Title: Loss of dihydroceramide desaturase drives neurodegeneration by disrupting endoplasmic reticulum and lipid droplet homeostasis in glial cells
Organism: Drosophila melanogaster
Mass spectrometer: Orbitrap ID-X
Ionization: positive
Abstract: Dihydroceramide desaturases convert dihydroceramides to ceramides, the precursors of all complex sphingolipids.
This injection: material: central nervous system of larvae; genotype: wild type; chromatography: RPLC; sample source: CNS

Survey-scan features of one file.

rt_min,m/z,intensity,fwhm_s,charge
20.88,1439.977,1.0e5,7,1
20.88,1444.932,3.4e4,5,1
20.90,1438.974,1.1e5,7,-
20.90,1443.929,3.7e4,6,-
20.96,1464.989,5.9e4,7,1
20.98,1362.942,6.1e4,7,1
20.98,1469.944,2.5e4,6,1
20.99,809.484,1.1e5,5,1
21.03,1483.426,9.2e4,5,1
21.03,873.267,5.6e4,6,-
21.04,1442.400,1.8e5,5,1
21.04,772.274,1.1e5,5,1
21.04,618.513,2.8e4,4,-
21.04,531.408,2.6e4,2,-
21.06,814.671,9.5e4,5,1
21.06,874.267,4.8e4,6,1
21.06,1388.958,1.4e5,6,1
21.06,1393.913,6.1e4,5,1
21.06,860.272,2.4e4,5,-
21.07,1415.894,3.3e4,5,1
21.08,1215.382,2.8e4,4,1
21.08,760.648,8.3e4,6,1
21.08,737.572,2.8e4,7,1
21.10,732.617,6.7e4,6,1
21.10,802.695,3.3e4,5,1
21.10,718.684,3.2e4,25,-
21.14,721.577,7.0e4,6,1
21.16,757.649,3.3e4,6,1
21.16,743.633,3.2e4,6,-
21.16,1442.914,2.6e4,6,-
21.16,1419.929,5.6e4,7,1
21.16,772.685,3.0e4,6,1
21.17,1414.974,1.7e5,7,1
21.18,1441.910,3.1e4,6,-
21.18,1444.004,2.9e4,12,-
21.23,788.894,6.2e4,8,1
21.24,200.096,2.5e4,322,-
21.25,1440.989,1.4e5,7,1
21.27,1445.945,3.8e4,7,1
21.28,1144.346,3.0e4,4,1
21.28,1171.357,2.5e4,4,1
21.33,736.645,2.5e4,14,1
21.35,1467.005,6.3e4,6,1
21.44,645.595,3.9e4,24,-
21.45,747.718,7.0e4,27,-
21.47,732.699,1.5e5,31,1
21.47,208.181,3.8e4,11,-
21.47,763.664,3.3e4,9,-
21.48,1390.973,2.5e4,7,-
21.49,762.661,6.3e4,8,-
21.50,790.691,4.9e4,8,1
21.51,746.715,1.4e5,31,-
21.54,816.708,1.4e5,6,1
21.54,858.754,3.7e4,6,1
21.55,788.676,1.7e5,6,1
21.55,793.632,4.5e4,5,-
21.57,1416.990,4.4e4,6,1
21.57,794.635,2.9e4,6,-
21.57,690.653,4.0e4,25,-
21.57,872.770,2.5e4,6,1
21.62,846.292,6.6e4,5,1
21.64,948.286,9.7e4,5,1
21.65,1444.009,3.6e4,7,1
21.66,947.286,1.0e5,5,-
21.68,1443.005,3.9e4,8,-
21.73,372.259,2.7e4,32,-
21.74,885.773,3.0e4,4,-
21.74,814.692,1.6e5,10,1
21.75,819.647,3.8e4,6,1
21.76,842.723,1.2e5,6,1
21.76,884.770,3.3e4,10,-
21.77,840.708,4.1e4,10,-
21.82,839.666,1.6e5,5,1
21.82,853.682,1.4e5,5,1
21.82,795.629,7.6e4,5,1
21.82,712.645,6.1e4,6,1
21.82,882.733,5.3e4,4,1
21.82,740.676,4.6e4,6,-
21.82,868.738,4.2e4,9,-
21.82,833.585,2.6e4,4,1
21.82,897.755,2.4e4,6,1
21.83,817.610,1.2e5,5,1
21.85,866.723,7.7e4,5,1
21.85,894.754,5.4e4,6,1
21.86,869.742,2.5e4,9,-
21.86,1364.422,2.6e4,5,1
21.88,738.661,1.0e5,6,1
21.89,743.616,2.8e4,5,1
21.90,766.691,6.3e4,6,1
21.93,770.635,3.5e4,6,-
21.93,794.714,2.6e4,6,-
21.94,834.754,4.6e4,7,-
21.94,892.739,2.7e4,5,1
21.95,769.632,5.4e4,6,-
21.96,792.707,1.5e5,7,1
21.96,848.770,3.5e4,6,-
21.97,835.758,2.8e4,6,-
22.02,820.730,5.1e4,12,-
22.11,874.786,6.3e4,11,1
22.11,795.647,9.6e4,11,1
